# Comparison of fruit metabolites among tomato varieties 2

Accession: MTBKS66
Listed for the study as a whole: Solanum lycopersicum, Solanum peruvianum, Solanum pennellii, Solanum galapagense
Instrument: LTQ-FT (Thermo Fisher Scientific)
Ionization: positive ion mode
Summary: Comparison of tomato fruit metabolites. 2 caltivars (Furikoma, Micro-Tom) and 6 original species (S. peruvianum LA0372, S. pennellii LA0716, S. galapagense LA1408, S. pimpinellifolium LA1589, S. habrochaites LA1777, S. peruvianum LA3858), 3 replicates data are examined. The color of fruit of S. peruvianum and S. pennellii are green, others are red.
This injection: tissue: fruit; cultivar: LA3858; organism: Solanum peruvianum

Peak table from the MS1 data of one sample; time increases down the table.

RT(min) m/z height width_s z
6.15 609.300 3.2e4 71 1
6.15 1101.658 2.6e4 12 -
6.21 638.214 2.8e4 10 -
6.24 885.250 1.7e4 8 -
6.24 380.029 8.9e3 14 -
6.26 361.134 3.7e4 11 -
6.29 219.026 3.1e4 6 -
6.32 315.128 7.1e4 8 -
6.32 609.291 1.4e4 17 -
6.32 381.035 1.2e4 22 -
6.35 441.100 2.4e4 13 -
6.35 493.117 2.3e4 8 -
6.35 811.918 2.2e4 8 -
6.35 380.107 2.0e4 8 -
6.37 191.103 4.5e4 8 -
6.37 279.048 2.0e4 13 -
6.37 207.159 1.2e4 10 -
6.43 446.187 7.0e4 10 -
6.43 380.032 6.3e4 18 -
6.43 783.215 4.7e4 10 -
6.43 818.277 2.7e4 10 -
6.43 981.973 2.0e4 9 -
6.46 157.061 5.0e4 7 -
6.46 1065.311 4.6e4 7 -
6.46 723.180 1.5e4 18 -
6.46 523.179 1.0e4 7 -
6.49 249.206 5.2e4 18 -
6.49 1288.446 1.6e4 12 -
6.52 280.085 2.4e4 7 -
6.52 505.169 2.0e4 23 -
6.52 487.173 5.9e3 7 -
6.55 490.177 7.4e4 11 1
6.55 667.230 7.1e4 12 1
6.55 204.087 6.6e4 18 -
6.55 361.134 4.1e4 16 -
6.55 1369.973 4.0e4 14 2
6.55 458.187 3.0e4 7 -
6.55 487.159 2.2e4 23 -
6.55 811.271 1.9e4 7 -
6.55 1009.346 1.6e4 16 -
6.55 168.066 1.1e4 17 -
6.55 198.185 8.7e3 13 -
6.57 523.187 7.6e4 20 -
6.57 388.181 6.9e4 12 -
6.57 1198.413 5.6e4 14 2
6.57 1108.382 1.9e4 18 2
6.57 685.252 1.8e4 18 -
6.57 307.102 1.7e4 14 -
6.57 342.140 1.3e4 11 -
6.57 490.169 1.0e4 12 -
6.60 847.292 6.8e4 18 -
6.60 1117.388 4.2e4 11 -
6.60 1189.409 3.5e4 16 1
6.60 1027.327 3.2e4 14 -
6.60 1117.890 2.6e4 14 -
6.60 504.193 2.4e4 9 -
6.60 1027.858 2.3e4 12 -
6.60 829.281 1.8e4 9 -
6.60 1288.950 1.5e4 11 -
6.60 1103.702 1.3e4 30 -
6.60 1198.371 1.2e4 11 -
6.60 686.229 8.5e3 22 -
6.60 388.174 6.1e3 21 -
6.63 222.097 5.6e4 16 -
6.66 195.088 1.9e4 23 -
6.66 702.251 1.4e4 16 -
6.70 1044.381 4.4e4 13 1
6.70 476.160 3.6e4 9 -
6.70 723.181 1.7e4 9 -
6.70 505.186 1.2e4 22 -
6.70 381.035 1.1e4 25 -
6.73 1019.295 6.4e4 7 -
6.73 783.215 2.8e4 16 -
6.73 885.248 1.3e4 9 -
6.73 818.277 1.3e4 11 -
6.73 308.001 1.1e4 25 -
6.76 377.041 4.1e4 42 -
6.76 379.038 3.4e4 40 -
6.76 981.474 2.3e4 18 2
6.76 242.087 2.0e4 5 -
6.79 522.203 4.8e4 14 -
6.79 543.132 4.4e4 14 1
6.79 294.264 3.3e4 20 -
6.79 225.060 2.7e4 7 -
6.79 864.318 2.0e4 13 -
6.79 381.074 1.9e4 9 -
6.79 441.100 1.6e4 12 -
6.82 476.161 3.2e4 10 -
6.84 249.206 5.7e4 32 -
6.87 609.270 5.3e4 23 1
6.87 242.087 4.3e4 12 -
6.87 195.088 2.3e4 12 -
6.87 287.222 6.9e3 14 -
6.91 913.351 2.4e4 7 -
6.91 255.097 2.0e4 5 -
6.91 270.118 1.5e4 9 -
6.91 207.050 1.0e4 12 -
6.91 612.207 8.5e3 9 -
6.91 810.377 7.7e3 16 2
6.93 360.096 7.7e4 7 -
6.93 609.291 2.1e4 18 -
6.93 309.998 1.4e4 16 -
6.93 250.209 9.2e3 12 -
6.93 378.042 6.7e3 11 -
6.96 266.233 2.0e4 16 -
6.96 810.397 1.7e4 16 -
6.99 428.037 7.6e4 5 -
6.99 611.287 1.9e4 21 -
6.99 295.102 1.9e4 16 -
7.05 368.154 5.4e4 8 -
7.07 325.043 6.4e4 8 -
7.07 361.052 6.4e4 12 -
7.13 366.284 4.0e4 9 -
7.16 308.084 3.4e4 9 -
7.16 195.087 2.0e4 24 -
7.16 308.095 1.1e4 16 -
7.19 159.113 5.4e4 7 -
7.19 650.204 4.5e4 11 -
7.22 249.206 5.2e4 39 -
7.31 610.294 1.1e4 10 -
7.37 810.373 1.5e4 95 -
7.40 360.149 2.9e4 29 -
7.40 378.026 1.2e4 56 -
7.42 379.038 5.0e4 300 -
7.42 154.086 4.8e4 9 -
7.42 477.206 2.2e4 6 -
7.42 363.995 1.4e4 53 -
7.45 236.184 2.8e4 30 -
7.45 810.933 7.8e3 55 -
7.47 195.087 2.1e4 11 -
7.47 235.176 1.1e4 38 -
7.52 324.206 1.5e4 23 -
7.55 811.916 2.6e4 95 -
7.58 1103.697 1.6e4 117 -
7.58 256.129 1.0e4 21 -
7.61 266.232 1.8e4 26 -
7.61 1119.719 1.1e4 15 -
7.61 380.037 5.9e3 25 -
7.64 294.263 3.1e4 30 -
7.64 609.289 2.0e4 42 -
7.64 250.209 7.9e3 20 -
7.67 540.945 2.6e4 42 3
7.67 207.159 1.1e4 35 -
7.69 377.041 5.1e4 156 -
7.69 360.149 2.8e4 8 -
7.69 381.035 1.6e4 43 -
7.69 1118.717 1.5e4 81 -
7.69 308.000 1.3e4 38 -
7.69 610.210 6.9e3 60 -
7.72 252.217 1.1e4 33 -
7.72 309.997 1.1e4 25 -
7.75 369.186 6.5e3 17 -
7.75 1101.658 5.9e3 12 -
7.78 115.087 7.8e3 14 -
7.81 266.232 1.9e4 46 -
7.81 207.159 1.2e4 53 -
7.81 242.087 9.8e3 8 -
7.83 195.087 2.1e4 30 -
7.83 818.409 1.6e4 66 -
7.83 198.185 1.5e4 45 -
7.83 612.207 6.3e3 27 -
7.86 376.028 8.5e3 12 -
7.89 360.150 1.7e4 18 -
7.89 381.079 8.2e3 13 -
7.89 287.221 7.5e3 20 -
7.92 311.018 9.7e3 22 -
7.94 224.185 6.3e3 15 -
7.97 540.611 2.8e4 78 -
8.00 382.029 1.1e4 32 -
8.03 249.206 4.5e4 17 -
8.03 294.264 3.2e4 56 1
8.03 198.185 1.3e4 27 -
8.06 340.119 4.8e3 20 -
8.08 540.946 2.5e4 53 -
8.08 551.350 1.2e4 10 -
8.08 610.294 9.1e3 75 -
8.08 332.046 5.7e3 20 -
8.08 377.036 4.0e3 7 -
8.11 195.088 2.3e4 20 -
8.11 325.043 8.6e3 20 -
8.17 361.053 1.6e4 23 -
8.17 293.008 1.5e4 55 -
8.17 1101.659 8.2e3 20 -
8.17 819.412 8.0e3 16 -
8.17 348.070 7.1e3 30 -
8.17 334.035 6.3e3 12 -
8.19 376.041 1.8e4 100 -
8.19 171.113 1.2e4 20 -
8.19 204.087 1.2e4 30 -
8.19 810.432 8.6e3 65 -
8.19 427.029 8.4e3 45 -
8.22 249.206 4.5e4 15 -
8.22 340.123 4.5e4 30 1
8.22 541.280 1.4e4 28 -
8.22 309.997 1.2e4 53 -
8.22 428.036 7.0e3 26 -
8.28 305.086 1.8e4 28 -
8.28 323.097 1.2e4 25 -
8.30 163.060 7.5e3 18 -
8.30 609.298 6.4e3 30 -
8.33 1102.665 6.6e3 18 -
8.36 249.206 4.3e4 10 -
8.36 236.184 3.1e4 32 -
8.36 143.118 6.8e3 25 -
8.36 380.041 4.7e3 54 -
8.39 612.207 6.5e3 10 -
8.39 236.114 4.1e3 13 -
8.41 818.911 1.4e4 70 -
8.41 308.000 1.2e4 26 -
8.41 204.087 1.1e4 12 -
8.41 609.310 6.3e3 15 -
8.41 753.064 5.1e3 20 -
8.44 224.186 6.1e3 33 -
8.50 249.206 4.5e4 15 -
8.53 171.113 1.3e4 21 -
8.53 193.034 8.6e3 6 -
8.53 325.113 5.7e3 18 -
8.55 210.061 3.3e4 8 -
8.55 423.016 1.5e4 11 -
8.55 198.185 1.5e4 42 -
8.55 218.066 1.3e4 43 -
8.55 143.118 6.8e3 16 -
8.58 230.990 3.7e4 18 -
8.58 329.006 7.0e3 16 -
8.60 409.019 3.7e4 8 -
8.60 308.091 3.6e4 51 -
8.60 381.035 1.4e4 33 -
8.63 294.264 2.3e4 10 1
8.63 1119.722 8.9e3 60 -
8.66 324.207 1.3e4 112 -
8.66 308.020 8.2e3 7 -
8.66 281.008 6.1e3 13 -
8.69 230.990 7.2e4 12 -
8.69 308.091 3.4e4 14 -
8.69 218.066 1.4e4 12 -
8.69 907.429 1.3e4 78 -
8.69 177.039 1.1e4 25 -
8.69 256.043 8.7e3 8 -
8.69 130.086 6.3e3 20 -
8.72 210.061 7.4e4 7 -
8.72 500.047 1.7e4 8 -
8.72 287.222 7.1e3 39 -
8.74 171.113 1.8e4 22 -
8.74 207.159 1.1e4 29 -
8.77 404.034 2.1e4 12 -
8.77 596.060 2.0e4 9 -
8.77 322.113 1.3e4 20 -
8.77 378.284 9.7e3 17 -
8.77 1101.659 9.7e3 42 1
8.77 230.983 4.2e3 12 -
8.80 193.034 4.0e4 14 -
8.80 407.043 1.0e4 20 -
8.80 407.030 7.1e3 19 -
8.80 402.080 6.3e3 17 -
8.80 609.298 4.9e3 12 -
8.83 601.046 2.3e4 48 -
8.83 195.087 1.7e4 5 -
8.83 204.086 1.2e4 32 -
8.83 807.060 5.9e3 15 -
8.86 409.019 4.8e4 53 -
8.86 596.563 1.2e4 27 -
8.88 230.990 7.3e4 19 -
8.88 232.988 4.6e3 14 -
8.91 423.017 4.9e4 42 -
8.91 385.061 3.8e4 24 -
8.91 249.206 3.8e4 9 -
8.91 236.184 2.3e4 10 -
8.91 769.114 1.9e4 29 -
8.91 437.972 1.6e4 44 -
8.91 604.047 1.0e4 22 -
8.91 403.091 5.6e3 22 -
8.94 193.034 4.8e4 7 -
8.94 195.088 2.2e4 17 -
8.94 631.007 1.9e4 41 -
8.94 801.306 1.8e4 59 -
8.94 619.056 1.2e4 39 -
8.94 379.033 4.4e3 14 -
8.97 249.206 4.5e4 26 -
8.97 438.980 2.9e4 52 -
8.97 500.048 2.7e4 34 2
8.97 596.061 2.7e4 21 -
8.97 308.021 1.4e4 44 -
8.97 692.074 1.2e4 22 -
8.97 256.043 7.3e3 25 -
9.00 193.034 5.0e4 27 -
9.00 404.034 2.7e4 14 2
9.00 599.057 1.2e4 49 -
9.00 1153.165 1.0e4 22 -
9.00 625.274 8.0e3 15 -
9.00 796.075 5.3e3 10 -
9.03 308.091 5.6e4 19 -
9.03 577.088 1.4e4 29 -
9.03 1002.439 1.3e4 51 2
9.03 802.310 8.5e3 53 -
9.03 386.064 8.2e3 21 -
9.03 791.082 6.7e3 27 -
9.03 770.117 5.0e3 12 -
9.06 230.990 6.2e4 15 -
9.06 402.087 5.3e4 44 -
9.06 236.184 2.9e4 17 -
9.06 424.020 6.1e3 17 -
9.06 793.072 6.0e3 25 -
9.06 360.150 4.8e3 10 -
9.08 238.092 1.5e4 48 -
9.08 407.043 1.2e4 20 -
9.08 786.140 1.0e4 31 -
9.08 500.118 9.6e3 24 -
9.08 1098.954 9.2e3 32 -
9.08 163.060 4.9e3 15 -
9.08 253.092 3.7e3 14 -
9.14 234.058 7.6e3 32 -
9.14 1003.442 7.2e3 17 -
9.14 500.041 5.5e3 15 -
9.17 309.998 9.3e3 19 -
9.17 252.217 8.1e3 29 -
9.20 198.185 1.5e4 17 -
9.20 615.035 5.6e3 19 -
9.25 195.088 2.0e4 29 -
9.25 541.280 7.0e3 46 -
9.25 810.879 6.6e3 29 -
9.28 210.061 7.4e4 29 -
9.28 906.427 2.8e4 93 2
9.28 204.087 1.4e4 24 -
9.31 230.990 4.5e4 13 -
9.31 168.065 6.9e3 37 -
9.34 252.217 1.1e4 44 -
9.37 385.061 1.9e4 12 -
9.39 381.035 1.5e4 31 -
9.39 235.169 3.5e3 25 -
9.42 907.929 8.1e3 37 -
9.45 204.087 1.3e4 12 -
9.45 812.418 8.0e3 36 -
9.45 163.060 6.1e3 27 -
9.48 230.990 4.1e4 22 -
9.48 256.081 9.7e3 15 -
9.48 142.097 6.7e3 13 -
9.48 329.007 6.1e3 27 -
9.48 604.955 4.2e3 15 -
9.51 244.093 2.7e4 7 -
9.51 266.232 1.8e4 44 -
9.51 360.150 7.5e3 24 -
9.51 235.176 2.9e3 20 -
9.53 376.041 1.8e4 39 -
9.53 308.000 1.1e4 193 -
9.53 268.104 8.1e3 22 -
9.53 322.035 5.2e3 17 -
9.62 244.093 5.0e4 10 -
9.62 250.209 8.5e3 90 -
9.62 378.045 5.5e3 26 -
9.65 193.034 1.6e4 10 -
9.65 380.042 4.3e3 14 -
9.68 266.232 1.9e4 31 -
9.70 324.207 1.1e4 22 -
9.73 381.035 1.5e4 32 -
9.76 249.206 4.4e4 9 -
9.79 469.353 7.6e3 14 -
9.79 610.211 5.9e3 17 -
9.79 279.159 5.3e3 12 -
9.82 551.350 7.9e3 14 -
9.85 391.284 1.1e4 49 -
9.85 810.433 7.5e3 14 -
9.85 1119.722 7.3e3 60 -
9.88 810.878 8.1e3 21 -
9.91 249.206 4.3e4 21 -
9.91 245.077 1.7e4 8 -
9.91 309.997 1.3e4 44 -
9.91 378.042 7.2e3 26 -
9.93 282.120 6.1e4 10 -
9.93 556.092 5.9e4 5 -
9.93 193.034 2.6e4 17 -
9.93 379.032 4.8e3 42 -
9.96 210.061 6.2e4 5 -
9.96 230.990 3.5e4 7 -
9.96 402.087 3.1e4 10 -
9.99 210.061 7.8e4 8 -
9.99 1002.441 1.2e4 7 -
10.02 409.019 4.1e4 23 -
10.02 404.034 2.9e4 7 -
10.02 601.046 1.9e4 21 -
10.05 423.017 4.0e4 18 -
10.05 500.048 3.6e4 20 2
10.05 438.980 2.4e4 30 -
10.05 631.007 1.4e4 21 -
10.05 376.044 1.4e4 17 -
10.05 619.056 1.1e4 23 -
10.08 402.088 6.3e4 16 -
10.08 230.990 5.8e4 14 -
10.08 596.061 3.1e4 16 2
10.08 195.088 1.9e4 33 -
10.08 801.307 1.9e4 25 1
10.08 437.972 1.7e4 31 -
10.08 207.159 1.3e4 56 -
10.08 788.089 9.2e3 11 -
10.11 238.092 2.0e4 9 -
10.11 206.066 1.3e4 21 -
10.11 599.057 1.3e4 18 -
10.11 193.035 1.0e4 9 -
10.14 769.114 5.2e4 14 1
10.14 1153.167 4.4e4 11 1
10.14 577.088 3.2e4 13 1
